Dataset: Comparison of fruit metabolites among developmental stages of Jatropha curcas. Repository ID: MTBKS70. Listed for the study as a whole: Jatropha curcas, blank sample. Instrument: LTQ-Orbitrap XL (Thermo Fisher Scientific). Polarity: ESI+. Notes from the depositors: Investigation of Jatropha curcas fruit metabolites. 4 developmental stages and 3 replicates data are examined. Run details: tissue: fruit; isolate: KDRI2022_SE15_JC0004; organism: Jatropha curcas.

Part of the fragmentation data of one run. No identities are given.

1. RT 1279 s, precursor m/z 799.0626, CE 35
# m/z I
273.034 4.9
275.051 4.4
319.015 9.6
337.070 100.0
338.068 9.9
463.058 4.7
780.911 9.9

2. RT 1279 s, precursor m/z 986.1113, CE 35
# m/z I
798.890 100.0

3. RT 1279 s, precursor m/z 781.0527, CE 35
# m/z I
235.094 6.9
245.115 7.6
273.015 8.1
275.082 4.7
301.102 5.8
319.020 30.5
337.064 100.0
445.052 17.9
763.052 4.3

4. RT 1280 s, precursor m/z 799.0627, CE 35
# m/z I
273.032 6.2
275.063 4.1
319.001 8.8
336.996 100.0
338.104 11.0
445.076 4.3
463.043 6.6
780.938 11.1

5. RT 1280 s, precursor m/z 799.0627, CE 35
# m/z I
273.099 4.9
275.066 4.8
319.000 9.4
337.004 100.0
338.026 13.6
462.995 5.9
780.918 9.3

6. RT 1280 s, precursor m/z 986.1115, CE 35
# m/z I
780.986 5.3
798.944 100.0

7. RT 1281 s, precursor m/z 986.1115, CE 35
# m/z I
798.865 22.9
799.992 100.0

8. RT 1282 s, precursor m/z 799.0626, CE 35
# m/z I
272.993 4.9
275.064 5.3
318.985 10.1
337.059 100.0
338.130 10.3
462.977 5.2
780.908 8.8

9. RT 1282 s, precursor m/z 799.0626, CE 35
# m/z I
245.066 4.0
275.090 4.9
319.043 10.4
337.046 100.0
338.036 14.0
463.110 6.7
780.945 10.5

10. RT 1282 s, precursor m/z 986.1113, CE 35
# m/z I
780.856 4.6
798.910 100.0

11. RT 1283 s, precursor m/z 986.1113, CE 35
# m/z I
781.766 7.9
799.177 45.6
800.094 100.0

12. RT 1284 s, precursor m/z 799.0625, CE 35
# m/z I
273.060 5.6
275.042 4.4
319.024 10.4
337.046 100.0
338.060 11.7
463.016 5.7
780.906 9.9

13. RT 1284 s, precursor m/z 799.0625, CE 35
# m/z I
245.204 4.5
272.972 4.4
275.040 4.4
319.001 10.3
337.002 100.0
338.044 14.2
463.033 5.4
780.923 8.9

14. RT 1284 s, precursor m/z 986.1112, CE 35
# m/z I
780.944 4.4
798.907 100.0

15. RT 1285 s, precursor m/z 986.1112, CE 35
# m/z I
337.049 4.8
782.145 6.5
799.077 34.4
799.965 100.0

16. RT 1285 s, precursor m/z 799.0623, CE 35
# m/z I
273.024 6.0
319.069 11.2
337.045 100.0
338.055 12.1
463.002 5.9
780.945 11.1

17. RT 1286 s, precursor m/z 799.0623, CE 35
# m/z I
273.038 5.4
275.142 4.6
319.096 10.7
337.044 100.0
337.987 12.1
463.037 4.8
780.945 10.3

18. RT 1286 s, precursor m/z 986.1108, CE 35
# m/z I
781.009 4.8
798.904 100.0

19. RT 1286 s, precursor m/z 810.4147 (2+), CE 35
# m/z I
666.024 23.2
680.006 100.0
736.336 91.7
736.964 95.5
787.830 16.4
801.734 58.5
802.441 19.5
1065.457 17.4
1164.399 36.8
1165.412 23.3

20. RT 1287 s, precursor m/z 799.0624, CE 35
# m/z I
245.086 4.2
273.065 5.5
275.129 4.5
319.017 10.2
337.036 100.0
338.088 11.1
463.039 6.4
780.926 10.2

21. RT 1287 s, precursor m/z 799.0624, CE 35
# m/z I
273.095 4.7
275.080 5.5
319.083 10.4
337.010 100.0
338.081 12.7
444.990 4.0
462.999 6.1
780.948 10.3

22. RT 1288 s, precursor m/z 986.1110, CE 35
# m/z I
798.882 100.0

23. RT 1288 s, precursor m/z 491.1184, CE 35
# m/z I
147.111 5.4
321.193 10.3
473.044 100.0

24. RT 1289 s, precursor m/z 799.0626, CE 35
# m/z I
273.092 5.8
275.129 5.9
318.980 10.7
337.025 100.0
338.080 10.7
463.027 6.3
780.903 11.6

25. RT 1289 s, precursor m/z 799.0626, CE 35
# m/z I
272.980 5.2
275.061 5.0
318.970 11.1
337.030 100.0
338.112 12.9
463.068 6.3
780.892 9.8
781.958 4.4

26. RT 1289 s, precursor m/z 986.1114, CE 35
# m/z I
780.988 4.3
798.920 100.0

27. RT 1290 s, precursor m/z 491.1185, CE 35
# m/z I
147.062 5.1
321.154 12.5
473.046 100.0

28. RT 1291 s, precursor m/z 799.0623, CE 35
# m/z I
273.132 5.4
275.061 5.5
319.020 10.8
337.063 100.0
338.065 11.3
445.012 4.6
463.011 5.3
780.922 10.4

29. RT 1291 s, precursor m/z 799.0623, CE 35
# m/z I
273.047 5.6
275.030 5.8
319.028 10.1
336.991 100.0
338.046 13.3
463.071 6.2
780.993 10.4

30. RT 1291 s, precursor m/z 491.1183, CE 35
# m/z I
147.077 5.5
321.157 12.8
326.974 4.3
473.064 100.0
474.145 5.2
